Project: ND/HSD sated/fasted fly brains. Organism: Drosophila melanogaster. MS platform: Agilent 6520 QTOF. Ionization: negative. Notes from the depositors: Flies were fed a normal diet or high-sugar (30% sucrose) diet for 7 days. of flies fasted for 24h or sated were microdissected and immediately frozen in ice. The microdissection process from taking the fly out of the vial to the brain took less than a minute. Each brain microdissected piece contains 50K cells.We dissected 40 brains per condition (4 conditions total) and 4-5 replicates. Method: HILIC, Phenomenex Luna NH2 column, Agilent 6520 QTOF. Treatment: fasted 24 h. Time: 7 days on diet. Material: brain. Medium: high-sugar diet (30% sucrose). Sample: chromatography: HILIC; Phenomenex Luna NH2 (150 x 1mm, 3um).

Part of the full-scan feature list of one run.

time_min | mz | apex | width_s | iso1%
29.86 | 210.925 | 3.0e3 | 86 | -
29.96 | 233.924 | 2.3e3 | 85 | -
29.99 | 270.881 | 2.1e3 | 167 | -
30.76 | 1041.041 | 4.1e3 | 7 | 19
30.97 | 395.871 | 2.8e3 | 9 | -
31.02 | 255.233 | 2.2e3 | 182 | -
31.52 | 210.924 | 2.6e3 | 20 | -
31.52 | 176.045 | 2.2e3 | 291 | -
31.64 | 210.924 | 2.7e3 | 84 | -
32.27 | 288.910 | 2.3e3 | 142 | -
32.82 | 210.922 | 2.1e3 | 11 | -
32.91 | 1041.039 | 3.8e3 | 16 | 28
33.01 | 248.973 | 3.0e3 | 73 | -
34.06 | 210.925 | 2.8e3 | 88 | -
34.42 | 1040.039 | 1.6e4 | 7 | -
34.42 | 1002.920 | 2.2e3 | 44 | 28
34.72 | 210.926 | 2.5e3 | 24 | -
35.66 | 210.925 | 2.3e3 | 64 | -
36.39 | 210.923 | 2.3e3 | 20 | -
36.61 | 210.923 | 2.4e3 | 7 | -
